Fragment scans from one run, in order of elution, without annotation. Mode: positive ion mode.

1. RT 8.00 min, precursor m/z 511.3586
57.0703 | 4
239.1441 | 9
270.2836 | 12
511.3590 | 100

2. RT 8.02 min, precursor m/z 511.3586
177.8228 | 1
271.2800 | 20
325.1957 | 4
450.1875 | 7
511.3586 | 100

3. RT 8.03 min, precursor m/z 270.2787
72.0822 | 46
98.9610 | 82
169.1010 | 100

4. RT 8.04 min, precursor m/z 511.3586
101.0602 | 23
133.0858 | 64
182.0421 | 20
299.3096 | 22
393.2852 | 16
421.2913 | 17
511.3602 | 100

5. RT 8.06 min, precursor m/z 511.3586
59.0482 | 53
177.1107 | 23
211.0578 | 7
215.1261 | 12
271.2808 | 23
431.2869 | 51
433.3674 | 19
511.3597 | 100

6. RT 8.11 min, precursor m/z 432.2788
89.0590 | 100
89.0790 | 4
90.0654 | 27
131.0675 | 16
133.0834 | 9
391.2411 | 10
415.2473 | 25

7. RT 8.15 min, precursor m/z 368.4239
89.0587 | 68
109.1021 | 15
175.0962 | 15
266.9975 | 9
352.2205 | 3
353.2452 | 4
368.4221 | 100

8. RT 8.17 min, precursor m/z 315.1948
93.0708 | 18
102.0908 | 83
121.0646 | 33
157.1009 | 9
159.0783 | 39
187.1107 | 27
193.1027 | 42
197.1302 | 100
199.1111 | 66
212.1498 | 45
256.1663 | 3

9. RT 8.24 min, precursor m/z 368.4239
89.0590 | 32
177.1100 | 5
273.2526 | 14
353.2154 | 8
354.2203 | 3
368.4215 | 100

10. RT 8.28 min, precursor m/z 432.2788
50.0031 | 3
89.0589 | 100
133.0863 | 17
239.1481 | 34

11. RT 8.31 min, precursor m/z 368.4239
60.0812 | 100
117.0572 | 15
157.1018 | 16
368.4207 | 70

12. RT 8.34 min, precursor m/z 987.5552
172.0672 | 5
227.1772 | 12
399.2064 | 2
747.3384 | 5
804.3889 | 4
812.3445 | 16
812.4011 | 3
846.8705 | 7
895.4844 | 8
941.5458 | 11
973.4504 | 5
980.4445 | 6
982.0554 | 11
982.4589 | 6
987.5549 | 100

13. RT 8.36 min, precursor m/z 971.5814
73.0268 | 10
120.0914 | 2
296.1971 | 3
320.1435 | 14
394.2515 | 3
409.1948 | 2
465.3776 | 5
473.2549 | 4
503.1559 | 7
515.2962 | 7
521.2178 | 3
529.2667 | 18
683.4363 | 6
762.3463 | 3
939.7880 | 4
971.5804 | 100

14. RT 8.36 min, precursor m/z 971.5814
64.9782 | 32
72.0804 | 37
120.0781 | 14
276.0794 | 18
314.1776 | 11
341.2536 | 18
417.2287 | 5
443.2431 | 11
451.2640 | 4
452.7897 | 1
453.1411 | 15
459.2275 | 23
459.3239 | 4
459.4276 | 5
460.2346 | 22
487.2334 | 1
489.2481 | 10
490.2437 | 13
529.2784 | 31
530.2773 | 5
566.6420 | 8
612.3897 | 15
648.3934 | 5
677.3982 | 4
693.3928 | 8
693.4621 | 3
694.3909 | 20
719.4086 | 8
733.4268 | 23
751.4435 | 7
914.5101 | 4
915.4983 | 9
915.5335 | 10
916.5249 | 12
955.9752 | 3
971.5840 | 100

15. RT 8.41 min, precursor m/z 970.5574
79.0529 | 70
99.0564 | 53
155.0787 | 18
159.1163 | 34
169.1357 | 46
184.0699 | 21
227.1658 | 23
235.8152 | 5
316.2625 | 77
360.9889 | 100
385.1967 | 65
389.0172 | 11
420.2292 | 31
451.2493 | 26
498.2328 | 90
527.2495 | 88
529.2734 | 76
621.3398 | 74
651.2657 | 69
693.3835 | 70
694.3893 | 19
719.4083 | 14
825.6584 | 31

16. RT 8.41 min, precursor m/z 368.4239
89.0618 | 9
114.0540 | 7
221.1257 | 14
269.1905 | 10
326.2776 | 21
327.1946 | 2
353.2191 | 2
368.4221 | 100

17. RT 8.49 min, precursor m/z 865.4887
593.4302 | 10
662.9022 | 30
725.5270 | 7
729.4742 | 24
745.4771 | 6
797.4058 | 8
819.4790 | 7
820.4144 | 7
849.5038 | 10
865.4924 | 100

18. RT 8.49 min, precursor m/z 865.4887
87.0412 | 12
89.0587 | 21
111.1184 | 4
185.1313 | 12
291.6871 | 2
331.1145 | 19
342.2936 | 7
379.2514 | 22
493.2275 | 9
641.5891 | 5
681.2722 | 11
681.5566 | 17
684.0622 | 6
730.4868 | 9
749.3157 | 29
775.4949 | 13
776.5040 | 26
819.4691 | 7
820.3873 | 3
821.4872 | 15
822.4900 | 13
865.4843 | 100

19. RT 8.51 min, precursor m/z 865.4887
483.2878 | 17
605.3323 | 5
651.5208 | 4
682.5382 | 13
749.0083 | 9
772.6874 | 16
788.9016 | 3
799.7631 | 10
865.4876 | 100

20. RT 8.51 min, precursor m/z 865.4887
113.0617 | 28
151.1101 | 32
184.0743 | 18
190.0848 | 37
207.2334 | 4
249.2186 | 18
259.1691 | 37
259.2029 | 29
285.1492 | 13
395.2400 | 14
396.2472 | 5
457.2822 | 10
504.1909 | 27
527.7636 | 6
683.4903 | 13
729.5002 | 4
770.4435 | 10
773.4520 | 17
773.4987 | 11
775.4899 | 3
776.5055 | 31
806.6484 | 12
810.4994 | 38
819.4804 | 60
819.7234 | 7
820.4820 | 20
847.4380 | 15
865.4843 | 100

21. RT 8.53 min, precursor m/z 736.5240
73.0276 | 9
89.0586 | 58
105.0710 | 29
117.0681 | 52
119.0916 | 5
120.9660 | 100
131.0838 | 23
299.1950 | 23
312.2885 | 43
325.2682 | 64
328.2632 | 24
359.2530 | 96
423.2609 | 28
641.5188 | 14
663.1654 | 8

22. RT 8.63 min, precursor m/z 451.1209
95.0862 | 44
101.1158 | 20
177.0452 | 6
197.7970 | 22
258.1571 | 12
331.1704 | 100

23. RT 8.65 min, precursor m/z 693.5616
89.0585 | 14
98.0607 | 15
177.1102 | 40
179.1406 | 28
336.3215 | 20
397.2785 | 2
455.4297 | 14
552.4951 | 15
569.3088 | 33
570.3177 | 15
592.3643 | 33
651.3705 | 10
676.6786 | 7
679.4169 | 22
693.5611 | 100

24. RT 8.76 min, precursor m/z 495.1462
57.0708 | 19
195.1001 | 39
218.0005 | 48
393.2371 | 9
417.2868 | 36
423.2044 | 49
451.3600 | 18
459.4217 | 42
461.1143 | 35
461.3598 | 48
478.2759 | 24
495.1483 | 100

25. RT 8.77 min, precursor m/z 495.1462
73.0279 | 59
241.2141 | 10
373.7686 | 13
375.1949 | 100
393.2039 | 30
394.2484 | 3
495.1486 | 22

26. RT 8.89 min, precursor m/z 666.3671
222.1345 | 2
227.0457 | 2
284.2650 | 2
335.1749 | 5
353.1867 | 1
389.3747 | 2
433.1495 | 1
453.1196 | 2
509.1856 | 2
512.3793 | 1
553.4027 | 1
565.2510 | 7
566.2500 | 4
621.3087 | 100
622.3128 | 38
623.1774 | 1
623.3125 | 19
649.3594 | 2
666.3665 | 23

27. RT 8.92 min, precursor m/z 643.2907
87.0467 | 20
89.0587 | 39
123.1199 | 2
133.0874 | 42
227.1256 | 28
375.1675 | 2
480.3043 | 19
488.3372 | 7
512.5178 | 20
643.2872 | 100

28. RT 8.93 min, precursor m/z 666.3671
57.0689 | 11
87.0434 | 3
89.0593 | 4
193.0387 | 5
221.1303 | 5
224.0533 | 2
238.2495 | 1
279.1129 | 2
329.9598 | 2
335.1748 | 2
392.2576 | 2
433.1424 | 5
477.2962 | 1
509.1836 | 11
565.2432 | 9
566.2457 | 5
567.2549 | 3
621.3088 | 100
621.5386 | 1
622.1098 | 1
622.3124 | 40
623.3178 | 3
624.3314 | 2
626.1909 | 1
651.3701 | 2
666.3682 | 22

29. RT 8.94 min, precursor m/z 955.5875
72.0799 | 3
89.0585 | 1
155.0776 | 1
225.0756 | 3
261.1806 | 2
301.1724 | 2
383.1527 | 1
548.2996 | 4
582.7680 | 2
631.3928 | 3
677.3940 | 2
703.4112 | 5
722.3500 | 5
735.4315 | 2
772.6490 | 1
777.5620 | 1
814.9056 | 1
932.7065 | 1
940.2361 | 2
955.5881 | 100

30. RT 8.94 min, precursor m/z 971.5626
313.2177 | 3
340.0463 | 5
539.3422 | 2
789.3813 | 1
849.4579 | 1
855.3470 | 1
864.9458 | 5
897.5236 | 5
909.4811 | 3
941.7492 | 1
957.0607 | 1
958.5255 | 1
966.5121 | 1
971.5615 | 100

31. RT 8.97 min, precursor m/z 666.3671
283.2609 | 16
381.2390 | 3
448.8537 | 8
509.1877 | 15
520.4753 | 1
541.2565 | 6
565.2531 | 9
566.2372 | 7
604.4435 | 7
614.2829 | 13
621.2324 | 15
621.3078 | 100
622.3066 | 21
622.3383 | 16
623.6979 | 2
666.3692 | 30

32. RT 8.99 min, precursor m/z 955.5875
141.1147 | 21
172.0730 | 8
219.1767 | 7
266.1982 | 14
329.1337 | 11
369.1976 | 5
370.1439 | 16
383.2202 | 6
443.2392 | 25
497.1363 | 6
528.3089 | 20
616.3926 | 7
631.4080 | 15
650.3239 | 4
677.4009 | 37
678.4083 | 8
680.4836 | 4
693.3757 | 5
703.4110 | 9
704.4315 | 5
705.2272 | 6
736.4459 | 18
737.4562 | 15
759.8540 | 12
854.3920 | 12
899.5235 | 10
916.4094 | 11
955.5856 | 100

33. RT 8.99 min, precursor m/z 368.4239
95.0846 | 12
97.0903 | 21
134.0879 | 22
282.1283 | 5
324.3311 | 1
368.4254 | 100

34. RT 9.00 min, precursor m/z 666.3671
85.1002 | 26
134.0719 | 4
155.1743 | 6
175.1352 | 26
179.1424 | 25
316.1642 | 4
353.1734 | 11
383.3482 | 22
483.3723 | 7
509.1823 | 24
565.2340 | 41
605.3580 | 3
621.3060 | 100
623.3214 | 10
649.3672 | 11

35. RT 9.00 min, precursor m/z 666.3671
67.0528 | 51
71.0834 | 53
87.0417 | 52
95.0843 | 66
109.0831 | 49
213.1633 | 19
241.0577 | 12
244.9966 | 33
255.2016 | 14
256.0954 | 14
264.8630 | 34
267.2076 | 14
279.1138 | 6
280.1182 | 8
283.2561 | 3
387.1415 | 14
433.1496 | 40
434.1527 | 28
453.1260 | 14
509.1810 | 47
519.4343 | 7
616.5073 | 40
616.5757 | 5
621.3088 | 100
621.6437 | 17

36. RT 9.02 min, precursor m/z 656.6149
71.0841 | 35
115.0750 | 30
265.2571 | 10
282.2846 | 2
297.2447 | 6
339.2821 | 27
341.2335 | 4
349.3438 | 5
356.3479 | 44
430.8116 | 19
470.3598 | 14
574.5926 | 12
577.4719 | 20
599.6431 | 27
620.5920 | 100
622.6047 | 7
638.6096 | 26
639.5965 | 53

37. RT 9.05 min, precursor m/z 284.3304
81.0718 | 13
86.0638 | 4
241.2157 | 27
284.3271 | 100

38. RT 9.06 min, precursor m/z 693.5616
59.0594 | 32
85.0618 | 14
117.0554 | 9
133.0851 | 6
177.1100 | 10
184.0771 | 8
221.1366 | 13
249.1668 | 16
257.2136 | 27
309.2702 | 12
337.2356 | 6
426.3284 | 13
516.4816 | 3
520.3305 | 12
528.3507 | 12
632.3539 | 4
679.4180 | 21
685.9673 | 10
693.5616 | 100

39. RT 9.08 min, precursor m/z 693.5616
89.0596 | 35
265.1652 | 9
303.2324 | 32
310.1907 | 21
322.2476 | 7
345.0104 | 11
378.2498 | 13
405.8437 | 14
501.1767 | 15
523.5455 | 5
537.4796 | 11
567.4779 | 16
598.5615 | 12
614.3510 | 2
614.4733 | 12
676.6748 | 4
693.5646 | 100

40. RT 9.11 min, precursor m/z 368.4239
111.1148 | 16
133.0835 | 21
223.1284 | 26
353.2060 | 7
368.4252 | 100

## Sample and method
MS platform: 6545 Q-TOF LC/MS
Sample: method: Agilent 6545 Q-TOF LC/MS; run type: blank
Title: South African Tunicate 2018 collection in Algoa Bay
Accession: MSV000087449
